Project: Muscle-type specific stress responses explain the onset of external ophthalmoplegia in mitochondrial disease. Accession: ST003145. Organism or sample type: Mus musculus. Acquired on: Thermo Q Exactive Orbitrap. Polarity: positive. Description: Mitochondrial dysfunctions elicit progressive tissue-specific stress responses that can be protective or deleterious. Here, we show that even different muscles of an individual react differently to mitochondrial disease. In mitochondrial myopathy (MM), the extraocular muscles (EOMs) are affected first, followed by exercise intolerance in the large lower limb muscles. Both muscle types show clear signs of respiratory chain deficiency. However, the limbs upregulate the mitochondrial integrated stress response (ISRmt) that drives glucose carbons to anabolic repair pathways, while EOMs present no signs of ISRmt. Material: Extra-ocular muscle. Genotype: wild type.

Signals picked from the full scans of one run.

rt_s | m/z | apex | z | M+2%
5 | 83.060 | 2.5e6 | - | -
11 | 83.060 | 2.7e6 | - | -
23 | 74.096 | 6.0e6 | - | -
31 | 83.060 | 2.3e6 | - | -
35 | 83.060 | 2.4e6 | - | -
46 | 74.096 | 5.1e6 | - | -
55 | 74.096 | 4.7e6 | - | -
60 | 118.086 | 7.1e6 | - | -
64 | 74.096 | 5.2e6 | - | -
65 | 83.060 | 2.4e6 | - | -
73 | 118.086 | 7.7e6 | - | -
77 | 83.060 | 2.4e6 | - | -
83 | 118.086 | 8.5e6 | - | -
83 | 74.096 | 5.3e6 | - | -
83 | 83.060 | 2.6e6 | - | -
98 | 74.097 | 4.7e6 | - | -
103 | 118.086 | 9.6e6 | - | -
103 | 83.060 | 2.7e6 | - | -
112 | 74.096 | 4.2e6 | - | -
125 | 714.468 | 1.6e8 | 1 | 11
125 | 680.480 | 7.0e6 | 1 | 10
125 | 536.165 | 5.3e6 | 1 | 28
125 | 79.495 | 3.2e6 | - | -
125 | 79.383 | 2.8e6 | - | -
126 | 79.384 | 7.5e6 | - | -
128 | 159.076 | 2.5e6 | 1 | -
129 | 299.258 | 3.0e7 | 1 | 2
130 | 316.284 | 1.2e7 | 1 | 3
132 | 271.227 | 7.2e6 | 1 | -
132 | 502.316 | 6.4e6 | 1 | 8
132 | 313.237 | 6.3e6 | 1 | -
132 | 281.247 | 6.1e6 | 1 | -
132 | 330.264 | 6.0e6 | 1 | -
132 | 416.228 | 4.5e6 | 1 | -
132 | 279.232 | 3.7e6 | - | -
132 | 599.390 | 2.6e6 | 1 | 9
132 | 288.253 | 2.6e6 | 1 | -
132 | 552.265 | 2.3e6 | 1 | -
133 | 295.227 | 7.8e6 | 1 | -
133 | 297.242 | 7.2e6 | 1 | -
133 | 311.258 | 6.6e6 | 1 | -
133 | 675.676 | 6.1e6 | 1 | 13
133 | 330.300 | 4.4e6 | 1 | -
133 | 430.243 | 2.8e6 | 1 | -
134 | 327.253 | 2.4e6 | - | -
135 | 390.321 | 5.2e6 | 1 | -
135 | 309.242 | 3.5e6 | 1 | -
135 | 329.268 | 3.4e6 | - | -
135 | 344.279 | 3.0e6 | 1 | -
135 | 355.284 | 3.0e6 | 1 | -
135 | 390.312 | 2.8e6 | - | -
135 | 346.295 | 2.3e6 | - | -
135 | 311.221 | 2.3e6 | - | -
136 | 313.273 | 7.5e6 | - | -
136 | 348.311 | 6.9e6 | 1 | -
136 | 331.284 | 6.2e6 | 1 | -
136 | 323.222 | 4.2e6 | 1 | -
136 | 285.206 | 2.5e6 | 1 | -
136 | 314.269 | 2.3e6 | 1 | -
137 | 338.341 | 5.1e7 | 1 | 3
137 | 336.326 | 5.5e6 | 1 | 8
137 | 307.227 | 3.6e6 | 1 | -
137 | 352.321 | 3.1e6 | 1 | -
137 | 325.237 | 3.0e6 | 1 | -
139 | 454.291 | 9.1e6 | 1 | 7
139 | 290.196 | 7.3e6 | - | -
139 | 362.181 | 6.3e6 | 1 | -
139 | 373.295 | 2.9e6 | - | -
139 | 282.279 | 2.7e6 | - | -
139 | 355.368 | 2.5e6 | - | -
139 | 485.358 | 2.4e6 | 1 | -
140 | 241.143 | 3.1e6 | 1 | -
141 | 83.060 | 6.0e6 | - | -
141 | 310.310 | 2.7e6 | 1 | -
141 | 280.263 | 2.7e6 | 1 | -
142 | 243.183 | 1.2e7 | 2 | -
142 | 270.083 | 5.2e6 | - | -
142 | 380.191 | 3.8e6 | - | -
142 | 213.148 | 3.3e6 | - | -
142 | 322.238 | 3.2e6 | 1 | 22
142 | 276.181 | 3.0e6 | - | -
142 | 393.251 | 2.8e6 | 1 | -
142 | 231.123 | 2.4e6 | - | -
142 | 345.154 | 2.3e6 | - | -
143 | 296.207 | 2.5e6 | - | -
143 | 279.180 | 2.3e6 | - | -
144 | 316.212 | 4.5e7 | 1 | 2
144 | 326.254 | 4.2e6 | - | -
144 | 250.180 | 3.8e6 | - | -
146 | 309.227 | 5.7e6 | 1 | -
146 | 227.164 | 3.0e6 | - | -
146 | 278.152 | 2.5e6 | - | -
147 | 201.112 | 4.1e6 | 1 | -
147 | 218.139 | 3.8e6 | 1 | -
148 | 268.191 | 6.9e6 | 1 | -
148 | 199.133 | 2.6e6 | - | -
148 | 318.191 | 2.5e6 | - | -
148 | 185.117 | 2.5e6 | - | -
149 | 251.185 | 1.9e7 | 1 | -
149 | 244.191 | 8.1e6 | 1 | -
149 | 228.196 | 7.7e6 | - | -
149 | 226.180 | 4.7e6 | 1 | -
150 | 188.164 | 7.1e6 | 1 | -
150 | 202.144 | 3.6e6 | 1 | -
150 | 484.230 | 3.4e6 | 1 | -
150 | 188.128 | 2.3e6 | - | -
151 | 171.102 | 3.2e6 | - | -
151 | 346.222 | 3.0e6 | 1 | -
152 | 174.149 | 3.7e7 | - | -
152 | 476.306 | 2.7e6 | 1 | -
154 | 432.280 | 3.7e6 | 1 | -
155 | 290.269 | 5.2e6 | 1 | -
155 | 274.201 | 4.2e6 | 1 | -
155 | 215.128 | 2.3e6 | - | -
156 | 217.107 | 3.6e6 | 1 | -
157 | 388.254 | 5.4e6 | 1 | -
157 | 230.248 | 2.9e6 | 1 | -
159 | 193.143 | 1.2e7 | 1 | -
159 | 420.259 | 7.9e6 | 1 | -
159 | 172.133 | 5.9e6 | - | -
159 | 74.096 | 4.5e6 | - | -
159 | 210.170 | 2.6e6 | - | -
161 | 262.238 | 1.2e7 | 1 | -
161 | 344.228 | 8.1e6 | 1 | -
161 | 206.175 | 3.5e6 | - | -
162 | 174.149 | 1.7e8 | 1 | -
162 | 302.196 | 6.4e7 | 1 | 2
162 | 220.110 | 5.9e6 | 1 | -
162 | 166.123 | 3.7e6 | 1 | -
162 | 167.118 | 2.7e6 | - | -
162 | 238.120 | 2.6e6 | - | -
163 | 208.072 | 2.8e7 | 1 | -
163 | 315.140 | 5.8e6 | 1 | 10
163 | 135.102 | 5.0e6 | - | -
163 | 165.112 | 3.5e6 | - | -
163 | 167.107 | 2.3e6 | - | -
164 | 274.274 | 4.0e7 | 1 | 2
164 | 298.114 | 2.8e7 | 1 | 9
164 | 156.138 | 1.7e7 | 1 | -
164 | 300.202 | 1.7e7 | 1 | -
164 | 283.175 | 5.7e6 | 1 | -
164 | 260.222 | 3.5e6 | 1 | -
165 | 111.117 | 3.7e6 | - | -
166 | 199.123 | 1.7e7 | 1 | -
166 | 402.233 | 2.4e6 | 1 | -
168 | 234.206 | 6.7e7 | 1 | 1
168 | 256.175 | 4.3e7 | 1 | 2
168 | 216.196 | 3.5e7 | 1 | -
168 | 256.131 | 7.8e6 | 1 | -
168 | 163.133 | 3.4e6 | - | -
168 | 209.138 | 2.8e6 | - | -
169 | 239.149 | 6.7e7 | 1 | 1
169 | 183.102 | 8.1e6 | 1 | -
169 | 358.207 | 4.5e6 | - | -
169 | 139.087 | 4.4e6 | - | -
169 | 402.212 | 3.7e6 | 1 | -
169 | 165.091 | 3.2e6 | - | -
169 | 88.075 | 3.0e6 | - | -
169 | 152.084 | 2.4e6 | - | -
170 | 192.159 | 6.3e8 | 1 | -
170 | 195.123 | 1.1e8 | 1 | 1
170 | 142.123 | 2.4e7 | 1 | -
170 | 212.149 | 1.2e7 | 1 | 5
170 | 232.191 | 1.2e7 | 1 | -
170 | 314.181 | 6.1e6 | - | -
170 | 270.155 | 4.7e6 | - | -
170 | 187.096 | 4.4e6 | - | -
170 | 310.178 | 4.3e6 | - | -
170 | 204.123 | 4.1e6 | 1 | -
170 | 169.086 | 3.8e6 | - | -
170 | 253.128 | 3.0e6 | - | -
170 | 176.128 | 2.8e6 | - | -
170 | 336.165 | 2.4e6 | - | -
171 | 246.243 | 6.0e7 | 1 | 1
171 | 266.151 | 2.9e7 | 1 | -
171 | 222.124 | 5.4e6 | 1 | -
171 | 190.107 | 3.9e6 | 1 | -
171 | 160.133 | 2.4e6 | - | -
171 | 173.081 | 2.4e6 | - | -
171 | 233.149 | 2.4e6 | - | -
172 | 192.077 | 2.9e6 | - | -
173 | 114.091 | 8.2e6 | 1 | -
175 | 104.071 | 4.0e6 | - | -
175 | 209.102 | 2.4e6 | - | -
176 | 118.086 | 2.3e7 | - | -
177 | 151.096 | 8.5e6 | 1 | -
177 | 168.123 | 3.1e6 | 1 | -
178 | 74.096 | 5.9e6 | - | -
179 | 69.070 | 2.6e6 | 1 | -
182 | 181.026 | 3.5e7 | 1 | 1
182 | 198.053 | 2.2e7 | 1 | 1
182 | 184.170 | 1.2e7 | 1 | -
182 | 128.107 | 4.7e6 | - | -
182 | 171.113 | 4.2e6 | 1 | -
183 | 222.052 | 7.8e6 | - | -
191 | 74.096 | 6.8e6 | - | -
193 | 212.095 | 8.0e6 | 1 | 6
193 | 220.118 | 3.6e6 | 1 | -
198 | 104.071 | 3.1e6 | - | -
199 | 83.060 | 3.8e6 | - | -
